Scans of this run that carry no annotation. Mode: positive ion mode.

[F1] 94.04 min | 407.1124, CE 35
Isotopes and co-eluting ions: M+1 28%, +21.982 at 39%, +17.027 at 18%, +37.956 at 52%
131.0305 : 19%, 158.9985 : 9%, 163.0806 : 94%, 172.9947 : 23%, 191.0438 : 19%, 217.1103 : 54%, 229.0598 : 62%, 243.0531 : 10%, 245.1335 : 19%, 347.3122 : 9%, 375.2494 : 14%, 379.1784 : 100%, 388.3676 : 11%, 389.2490 : 35%

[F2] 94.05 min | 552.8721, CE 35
345.9120 : 18%, 383.6937 : 20%, 452.4733 : 18%, 464.3215 : 15%, 465.4609 : 16%, 485.2761 : 35%, 493.6029 : 25%, 496.5011 : 38%, 497.5406 : 32%, 507.3746 : 56%, 521.2926 : 19%, 524.3250 : 16%, 534.3887 : 100%, 535.3990 : 72%

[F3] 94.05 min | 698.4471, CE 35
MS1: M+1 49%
389.3929 : 23%, 395.4360 : 26%, 473.3378 : 33%, 487.4002 : 41%, 501.4071 : 37%, 502.5605 : 33%, 527.5054 : 35%, 645.3469 : 34%, 646.5881 : 33%, 653.3881 : 20%, 663.5745 : 29%, 667.1920 : 22%, 680.6231 : 61%, 681.5593 : 100%

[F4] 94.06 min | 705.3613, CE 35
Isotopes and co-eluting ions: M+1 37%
427.3080 : 16%, 453.3102 : 17%, 454.3317 : 24%, 491.3960 : 40%, 492.3922 : 100%, 493.3998 : 17%, 519.3232 : 7%, 686.6755 : 10%, 687.6112 : 13%

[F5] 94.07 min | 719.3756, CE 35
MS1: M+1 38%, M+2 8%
245.0400 : 23%, 339.3266 : 16%, 351.3887 : 14%, 475.3986 : 41%, 492.2916 : 18%, 507.3254 : 46%, 584.3586 : 16%, 593.8664 : 14%, 658.7936 : 16%, 661.2411 : 14%, 665.6029 : 14%, 673.2603 : 22%, 700.4832 : 73%, 701.5349 : 100%

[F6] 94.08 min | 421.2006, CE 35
163.0529 : 14%, 177.0541 : 16%, 187.0692 : 10%, 201.0077 : 12%, 219.0610 : 11%, 229.1457 : 11%, 233.0507 : 12%, 245.0333 : 49%, 247.1819 : 29%, 299.0940 : 25%, 319.1917 : 15%, 337.2693 : 23%, 393.2981 : 10%, 403.3033 : 100%

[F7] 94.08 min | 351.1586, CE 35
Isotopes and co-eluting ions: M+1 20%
177.0440 : 51%, 191.0023 : 100%, 193.0434 : 23%, 229.1172 : 37%, 323.1733 : 15%, 333.2459 : 25%

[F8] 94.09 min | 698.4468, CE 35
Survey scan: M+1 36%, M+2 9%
268.3316 : 15%, 333.3571 : 16%, 488.3836 : 23%, 501.5089 : 50%, 565.3073 : 20%, 567.3350 : 16%, 597.2551 : 16%, 627.3016 : 18%, 645.6544 : 39%, 646.5269 : 25%, 653.5659 : 26%, 667.4645 : 16%, 680.4830 : 38%, 681.6058 : 100%

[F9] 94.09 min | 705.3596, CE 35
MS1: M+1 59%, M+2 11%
427.2329 : 13%, 453.4043 : 19%, 454.3210 : 17%, 491.3484 : 58%, 492.3744 : 100%, 493.3701 : 14%, 519.4373 : 7%, 686.4644 : 18%, 687.5841 : 11%

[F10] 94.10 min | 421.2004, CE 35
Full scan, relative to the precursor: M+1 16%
163.1146 : 9%, 177.0266 : 13%, 187.1048 : 10%, 201.0691 : 11%, 217.1553 : 10%, 219.1692 : 11%, 229.0679 : 10%, 233.0636 : 14%, 245.0473 : 51%, 247.0961 : 27%, 299.1490 : 24%, 319.1690 : 12%, 337.1487 : 22%, 403.2094 : 100%

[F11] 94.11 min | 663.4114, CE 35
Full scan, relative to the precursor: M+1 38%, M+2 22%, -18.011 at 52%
299.1797 : 5%, 333.2260 : 14%, 385.1063 : 6%, 471.1902 : 13%, 491.3724 : 10%, 503.3132 : 8%, 509.3827 : 6%, 551.3868 : 52%, 587.0746 : 7%, 607.4936 : 100%, 619.5742 : 14%, 620.5081 : 12%, 633.5373 : 6%, 645.6308 : 35%

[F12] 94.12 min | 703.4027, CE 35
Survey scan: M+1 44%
453.3471 : 29%, 491.3466 : 100%

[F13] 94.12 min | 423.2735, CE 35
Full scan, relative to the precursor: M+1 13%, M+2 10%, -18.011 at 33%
246.0760 : 4%, 247.1617 : 5%, 259.1593 : 5%, 261.1222 : 7%, 301.3222 : 4%, 303.3464 : 9%, 333.4059 : 5%, 351.3432 : 7%, 369.3336 : 22%, 387.3244 : 45%, 405.3052 : 100%

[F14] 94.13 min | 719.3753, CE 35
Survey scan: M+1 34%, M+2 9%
245.1462 : 29%, 469.3372 : 56%, 477.5007 : 17%, 503.4976 : 19%, 507.2908 : 100%, 508.2315 : 31%, 542.5314 : 17%, 584.2913 : 20%, 585.6005 : 21%, 589.5541 : 20%, 646.3510 : 17%, 675.5338 : 31%, 701.4401 : 81%, 702.3535 : 78%

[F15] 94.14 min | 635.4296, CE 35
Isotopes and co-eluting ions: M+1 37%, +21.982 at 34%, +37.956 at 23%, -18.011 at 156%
307.2237 : 14%, 309.3358 : 9%, 402.3631 : 16%, 494.6755 : 11%, 495.4493 : 16%, 506.5764 : 9%, 530.3023 : 15%, 534.2772 : 10%, 535.2325 : 11%, 575.3702 : 13%, 593.9759 : 9%, 599.2571 : 24%, 617.4626 : 84%, 618.3972 : 100%

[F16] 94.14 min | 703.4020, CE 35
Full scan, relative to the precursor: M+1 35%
453.2791 : 28%, 491.3315 : 100%

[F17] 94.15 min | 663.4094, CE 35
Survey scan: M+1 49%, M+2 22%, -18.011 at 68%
283.2617 : 6%, 333.2809 : 16%, 471.3821 : 22%, 500.0739 : 7%, 503.2941 : 7%, 519.6947 : 9%, 551.4050 : 55%, 605.5874 : 13%, 607.3180 : 100%, 621.6407 : 7%, 627.4516 : 10%, 629.1995 : 6%, 644.8557 : 15%, 645.5828 : 18%

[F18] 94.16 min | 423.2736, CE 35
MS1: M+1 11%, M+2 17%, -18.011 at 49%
246.0322 : 7%, 259.2783 : 7%, 261.1630 : 6%, 277.3152 : 6%, 303.3702 : 10%, 338.2556 : 5%, 345.3365 : 4%, 351.3191 : 8%, 363.3098 : 5%, 369.2740 : 23%, 386.6910 : 6%, 387.4519 : 39%, 404.2431 : 15%, 405.3053 : 100%

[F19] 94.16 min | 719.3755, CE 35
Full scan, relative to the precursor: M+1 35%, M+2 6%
469.2681 : 30%, 475.3661 : 29%, 476.3926 : 19%, 507.3712 : 100%, 508.3271 : 23%, 545.8429 : 14%, 576.5101 : 12%, 584.8235 : 14%, 659.2540 : 11%, 673.6105 : 16%, 674.8278 : 11%, 701.4460 : 53%, 702.4681 : 22%, 703.0949 : 17%

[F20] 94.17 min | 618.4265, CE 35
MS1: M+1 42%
221.1419 : 30%, 225.1477 : 26%, 233.2233 : 21%, 255.2924 : 20%, 271.2057 : 19%, 365.2848 : 20%, 383.3378 : 28%, 414.3552 : 38%, 432.2950 : 22%, 490.3800 : 31%, 582.4158 : 100%, 583.5255 : 21%, 600.4766 : 89%, 601.4841 : 33%

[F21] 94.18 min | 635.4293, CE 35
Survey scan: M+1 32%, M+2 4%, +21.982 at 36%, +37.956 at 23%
399.2021 : 11%, 401.3738 : 14%, 402.1267 : 16%, 403.2414 : 11%, 419.3645 : 11%, 482.5733 : 13%, 493.3218 : 11%, 495.5593 : 14%, 576.5993 : 28%, 577.7850 : 11%, 600.6536 : 10%, 617.4702 : 64%, 618.4125 : 100%, 619.3132 : 25%

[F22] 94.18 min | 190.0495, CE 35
118.9647 : 5%, 130.0482 : 7%, 131.0736 : 4%, 145.0099 : 5%, 147.1004 : 15%, 149.0747 : 100%, 160.8457 : 6%, 162.0183 : 21%, 171.1355 : 6%, 172.1093 : 23%, 174.9401 : 4%

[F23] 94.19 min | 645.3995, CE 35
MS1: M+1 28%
269.2439 : 29%, 323.2882 : 15%, 339.2849 : 16%, 341.2752 : 28%, 359.2980 : 18%, 395.2581 : 22%, 415.3891 : 26%, 433.3550 : 37%, 584.4051 : 27%, 585.4129 : 27%, 591.5921 : 12%, 609.4133 : 47%, 626.4490 : 30%, 627.5629 : 100%

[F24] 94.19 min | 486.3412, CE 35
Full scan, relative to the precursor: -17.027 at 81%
277.2673 : 11%, 303.3039 : 7%, 335.3356 : 11%, 351.2767 : 20%, 359.3676 : 6%, 369.3290 : 42%, 387.3073 : 89%, 405.2887 : 100%, 423.3038 : 85%, 440.1934 : 8%, 451.2502 : 9%, 467.7891 : 13%, 468.4903 : 21%, 469.3918 : 17%

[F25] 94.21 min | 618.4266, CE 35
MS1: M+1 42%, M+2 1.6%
221.0848 : 23%, 225.1278 : 17%, 233.0977 : 23%, 255.1839 : 23%, 347.1996 : 14%, 365.2421 : 14%, 383.2636 : 24%, 414.4631 : 30%, 432.3729 : 14%, 490.5124 : 33%, 564.4349 : 16%, 582.4565 : 98%, 600.4308 : 100%, 601.4911 : 14%

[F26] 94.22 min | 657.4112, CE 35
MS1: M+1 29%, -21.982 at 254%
493.4039 : 6%, 507.2791 : 4%, 551.4457 : 13%, 565.5615 : 19%, 597.3440 : 9%, 599.4647 : 100%, 639.5165 : 8%

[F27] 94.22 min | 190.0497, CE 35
133.1229 : 5%, 134.0610 : 6%, 147.0931 : 12%, 147.9878 : 15%, 149.0597 : 100%, 162.1394 : 12%, 171.1882 : 6%, 172.0789 : 10%

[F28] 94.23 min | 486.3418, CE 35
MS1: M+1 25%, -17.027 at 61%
279.1104 : 9%, 287.2037 : 6%, 303.1709 : 7%, 333.3831 : 7%, 335.3059 : 13%, 351.3094 : 22%, 369.3476 : 42%, 387.3394 : 88%, 405.2235 : 100%, 423.2613 : 71%, 429.4773 : 6%, 440.3459 : 8%, 468.4375 : 14%, 469.3589 : 15%

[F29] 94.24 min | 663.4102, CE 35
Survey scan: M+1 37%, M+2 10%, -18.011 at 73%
333.3779 : 7%, 415.3671 : 6%, 423.4474 : 6%, 491.4563 : 10%, 502.6733 : 8%, 551.3984 : 39%, 552.3956 : 13%, 590.5998 : 10%, 603.6733 : 7%, 607.3042 : 100%, 608.4697 : 42%, 609.2924 : 6%, 645.6397 : 33%, 646.6666 : 11%

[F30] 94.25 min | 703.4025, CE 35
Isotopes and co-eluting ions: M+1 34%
453.3047 : 28%, 454.3167 : 6%, 491.3694 : 100%, 492.4631 : 25%

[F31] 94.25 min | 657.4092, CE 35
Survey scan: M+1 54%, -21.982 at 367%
493.4578 : 5%, 507.5347 : 6%, 551.5325 : 13%, 565.5197 : 22%, 597.2894 : 5%, 599.5400 : 100%, 638.5276 : 4%, 639.5441 : 8%

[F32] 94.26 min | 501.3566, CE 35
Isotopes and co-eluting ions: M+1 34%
159.0690 : 8%, 195.0729 : 20%, 269.2301 : 9%, 289.1825 : 8%, 335.3259 : 6%, 351.2362 : 10%, 391.4253 : 26%, 403.3555 : 10%, 409.3472 : 73%, 417.3285 : 7%, 427.4940 : 21%, 445.4416 : 13%, 465.3968 : 8%, 483.4221 : 100%

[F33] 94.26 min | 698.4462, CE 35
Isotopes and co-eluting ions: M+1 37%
235.2862 : 14%, 335.3883 : 19%, 389.1031 : 21%, 487.4756 : 28%, 502.5745 : 43%, 527.0441 : 17%, 640.2513 : 21%, 646.3881 : 27%, 654.6072 : 17%, 655.8007 : 24%, 656.7590 : 16%, 681.5884 : 100%, 682.6137 : 51%, 683.5500 : 17%

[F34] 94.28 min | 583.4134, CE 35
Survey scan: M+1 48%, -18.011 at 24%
221.2186 : 10%, 375.0552 : 4%, 403.3636 : 4%, 415.4777 : 5%, 443.5026 : 5%, 445.4651 : 12%, 463.4261 : 10%, 485.4338 : 5%, 509.5472 : 6%, 523.5732 : 8%, 525.4440 : 6%, 547.5455 : 11%, 564.7612 : 16%, 565.4758 : 100%

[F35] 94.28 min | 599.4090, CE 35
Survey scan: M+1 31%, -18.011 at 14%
209.1244 : 11%, 221.1675 : 21%, 222.2721 : 15%, 233.2028 : 11%, 391.4688 : 10%, 392.3740 : 13%, 411.4208 : 20%, 507.4904 : 13%, 508.4550 : 52%, 509.5536 : 12%, 564.3765 : 11%, 565.4023 : 14%, 582.4818 : 100%, 583.4674 : 86%

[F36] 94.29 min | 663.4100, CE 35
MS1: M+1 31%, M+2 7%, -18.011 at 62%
413.4904 : 5%, 471.4494 : 10%, 472.5728 : 6%, 495.6915 : 9%, 550.8200 : 9%, 551.4469 : 48%, 552.3641 : 22%, 606.7177 : 10%, 607.3998 : 100%, 608.4586 : 43%, 609.5922 : 5%, 628.5544 : 6%, 645.5402 : 24%, 646.3773 : 29%

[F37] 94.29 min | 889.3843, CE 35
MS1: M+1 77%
271.1215 : 100%, 433.1907 : 5%, 475.1546 : 5%, 519.2054 : 54%, 641.5842 : 6%, 803.3166 : 14%, 870.7259 : 10%

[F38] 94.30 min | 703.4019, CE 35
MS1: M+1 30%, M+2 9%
453.3146 : 26%, 454.3397 : 8%, 491.3725 : 100%, 492.3976 : 25%

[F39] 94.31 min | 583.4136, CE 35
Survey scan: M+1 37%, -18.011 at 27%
221.0620 : 9%, 361.2659 : 7%, 363.3113 : 7%, 397.4188 : 8%, 415.3403 : 8%, 445.4164 : 22%, 463.2871 : 33%, 491.5285 : 26%, 509.4330 : 13%, 523.4374 : 8%, 525.4901 : 10%, 547.3690 : 11%, 564.5948 : 30%, 565.4807 : 100%

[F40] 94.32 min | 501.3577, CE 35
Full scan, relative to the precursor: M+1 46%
159.0925 : 7%, 195.0188 : 24%, 215.0609 : 7%, 269.2094 : 16%, 289.1614 : 12%, 389.3777 : 8%, 391.3822 : 42%, 399.2474 : 7%, 403.1544 : 7%, 409.3723 : 91%, 427.4726 : 26%, 445.4686 : 16%, 465.3697 : 13%, 483.3626 : 100%

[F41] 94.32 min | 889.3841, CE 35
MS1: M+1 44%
271.1288 : 100%, 433.2329 : 8%, 475.0787 : 4%, 519.1956 : 50%, 641.3773 : 7%, 803.4780 : 8%, 871.6008 : 5%

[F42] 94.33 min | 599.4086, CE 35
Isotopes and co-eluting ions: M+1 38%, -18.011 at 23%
221.1179 : 16%, 222.2294 : 9%, 322.9567 : 8%, 366.3525 : 8%, 411.2888 : 12%, 507.7953 : 20%, 508.4485 : 28%, 509.4082 : 11%, 542.5790 : 9%, 564.3483 : 9%, 565.3864 : 15%, 569.4207 : 8%, 582.4988 : 100%, 583.4162 : 83%

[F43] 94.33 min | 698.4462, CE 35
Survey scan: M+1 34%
389.4198 : 28%, 501.6509 : 50%, 502.5732 : 76%, 520.1341 : 23%, 526.5583 : 24%, 541.4232 : 22%, 555.3895 : 21%, 573.7115 : 33%, 639.9383 : 20%, 641.5765 : 35%, 646.2858 : 21%, 663.6396 : 37%, 681.5566 : 100%, 682.6111 : 70%

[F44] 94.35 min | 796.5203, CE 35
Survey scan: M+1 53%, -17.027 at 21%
484.4265 : 22%, 505.5042 : 29%, 506.6008 : 23%, 533.5222 : 57%, 577.7789 : 35%, 633.0330 : 27%, 634.1348 : 26%, 693.9094 : 23%, 735.9373 : 42%, 737.4066 : 29%, 750.7599 : 34%, 761.4131 : 28%, 778.1738 : 100%, 778.9481 : 37%

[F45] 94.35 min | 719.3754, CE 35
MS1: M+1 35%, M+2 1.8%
453.4620 : 6%, 470.2755 : 10%, 471.3553 : 6%, 491.3210 : 32%, 507.2112 : 12%, 508.3678 : 15%, 521.5389 : 6%, 603.5171 : 4%, 661.8309 : 6%, 671.7315 : 7%, 675.6724 : 5%, 702.4855 : 18%, 703.5496 : 100%

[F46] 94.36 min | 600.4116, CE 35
221.1371 : 17%, 233.0938 : 9%, 377.3976 : 8%, 391.3206 : 19%, 419.3573 : 8%, 431.4447 : 6%, 441.4766 : 6%, 507.3908 : 45%, 508.4196 : 13%, 541.5161 : 8%, 563.5599 : 9%, 564.6308 : 6%, 581.4955 : 100%, 582.4443 : 45%

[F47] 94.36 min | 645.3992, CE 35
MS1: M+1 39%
269.2227 : 25%, 323.2457 : 20%, 341.3438 : 30%, 359.2348 : 24%, 395.3459 : 25%, 415.3826 : 19%, 433.3062 : 42%, 501.5457 : 17%, 571.3456 : 12%, 591.4870 : 11%, 609.4578 : 47%, 610.5575 : 16%, 627.4775 : 100%, 628.4283 : 31%

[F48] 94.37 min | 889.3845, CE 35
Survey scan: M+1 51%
271.0925 : 100%, 272.1799 : 11%, 433.1029 : 7%, 475.1444 : 6%, 519.1606 : 56%, 520.1838 : 11%, 641.3825 : 7%, 803.3008 : 8%, 871.4905 : 6%

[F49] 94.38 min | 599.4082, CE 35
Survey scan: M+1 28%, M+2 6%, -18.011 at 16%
209.1189 : 7%, 221.1206 : 16%, 247.1126 : 5%, 291.2642 : 6%, 365.4025 : 5%, 377.3358 : 6%, 391.2311 : 9%, 419.3923 : 5%, 489.5359 : 5%, 507.5247 : 37%, 515.3328 : 5%, 541.5704 : 5%, 563.5215 : 10%, 581.3571 : 100%

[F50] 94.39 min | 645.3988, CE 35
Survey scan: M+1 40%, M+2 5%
269.1938 : 27%, 323.2804 : 17%, 339.3014 : 16%, 341.3273 : 35%, 359.3182 : 20%, 395.2819 : 25%, 415.3113 : 22%, 433.2518 : 39%, 501.4103 : 19%, 591.4037 : 16%, 609.4934 : 47%, 610.5547 : 18%, 627.4897 : 100%, 628.4772 : 28%

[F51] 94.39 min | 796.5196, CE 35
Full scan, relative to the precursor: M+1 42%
294.3348 : 20%, 505.0048 : 23%, 567.3263 : 22%, 581.4525 : 29%, 702.7611 : 38%, 723.6348 : 28%, 736.6985 : 22%, 737.6605 : 39%, 749.4272 : 25%, 753.8098 : 22%, 761.0836 : 41%, 777.7800 : 28%, 778.4515 : 100%, 779.6039 : 59%

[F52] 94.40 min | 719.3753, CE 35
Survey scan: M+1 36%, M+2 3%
350.1453 : 6%, 360.2070 : 6%, 413.3292 : 8%, 470.1643 : 10%, 471.1804 : 14%, 491.4510 : 54%, 507.3643 : 17%, 508.4266 : 34%, 509.3054 : 13%, 547.6702 : 5%, 569.3329 : 7%, 663.2505 : 6%, 703.0518 : 59%, 703.6780 : 100%

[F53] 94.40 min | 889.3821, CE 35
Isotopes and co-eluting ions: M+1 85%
271.0886 : 100%, 272.0370 : 11%, 433.2344 : 7%, 519.1772 : 50%, 520.2732 : 11%, 871.4136 : 6%

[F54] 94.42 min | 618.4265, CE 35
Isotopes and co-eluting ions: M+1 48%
221.1520 : 15%, 233.1305 : 8%, 275.2819 : 8%, 299.2858 : 13%, 311.1511 : 8%, 364.4084 : 8%, 431.3273 : 21%, 525.5328 : 9%, 559.4470 : 13%, 573.5809 : 7%, 581.4716 : 19%, 582.4265 : 21%, 599.4894 : 100%, 600.5120 : 38%

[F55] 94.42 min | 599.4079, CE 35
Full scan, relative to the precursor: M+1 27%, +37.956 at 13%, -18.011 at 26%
221.2177 : 22%, 261.1536 : 9%, 363.3998 : 7%, 373.3861 : 7%, 377.2869 : 6%, 391.4244 : 14%, 419.4049 : 12%, 499.3736 : 7%, 507.3968 : 47%, 539.3903 : 7%, 541.5055 : 9%, 563.5274 : 12%, 580.8710 : 26%, 581.5146 : 100%

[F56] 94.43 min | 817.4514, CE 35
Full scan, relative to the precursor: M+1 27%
367.2721 : 23%, 491.4803 : 37%, 492.4367 : 27%, 507.2887 : 60%, 519.3282 : 37%, 567.3964 : 47%, 603.6140 : 30%, 658.4857 : 26%, 729.5164 : 24%, 745.1282 : 31%, 752.2996 : 25%, 773.4877 : 44%, 798.6807 : 28%, 799.5978 : 100%

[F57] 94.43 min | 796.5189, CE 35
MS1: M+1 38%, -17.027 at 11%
387.1595 : 17%, 491.3371 : 26%, 505.3976 : 100%, 511.3877 : 25%, 531.3347 : 22%, 533.3558 : 85%, 543.3405 : 15%, 615.1529 : 19%, 663.5692 : 21%, 737.5514 : 25%, 761.3580 : 21%, 770.1557 : 21%, 779.0229 : 34%, 779.6799 : 59%

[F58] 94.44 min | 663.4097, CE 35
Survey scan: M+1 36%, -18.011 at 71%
493.3256 : 11%, 502.5211 : 33%, 503.4744 : 12%, 520.4132 : 19%, 552.1910 : 39%, 574.4149 : 12%, 605.6526 : 12%, 606.7234 : 11%, 607.8127 : 26%, 608.4482 : 100%, 621.2988 : 22%, 628.6710 : 23%, 646.4951 : 52%, 647.6268 : 47%

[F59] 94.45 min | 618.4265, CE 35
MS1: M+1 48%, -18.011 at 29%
208.9608 : 13%, 221.1741 : 14%, 233.2490 : 12%, 247.2326 : 17%, 263.2338 : 11%, 337.3600 : 11%, 377.2949 : 12%, 431.4001 : 22%, 525.4363 : 14%, 559.4443 : 11%, 581.9627 : 37%, 582.6457 : 31%, 599.4335 : 100%, 600.4969 : 68%

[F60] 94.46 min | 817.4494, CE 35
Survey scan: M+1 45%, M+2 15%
347.3091 : 18%, 349.3040 : 16%, 507.2420 : 25%, 519.6198 : 32%, 520.5880 : 17%, 539.4081 : 33%, 567.4233 : 100%, 635.4043 : 18%, 689.5934 : 17%, 731.4184 : 22%, 771.6655 : 22%, 773.5077 : 19%, 798.6216 : 63%, 799.5519 : 28%

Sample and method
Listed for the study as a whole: Petroselinum crispum, blank sample
Instrument: LTQ-FT (Thermo Fisher Scientific)
Run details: treatment: cultivation shelf grown; organism: Petroselinum crispum; cultivar: Paramount
Data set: LC-MS analysis of parsley
Repository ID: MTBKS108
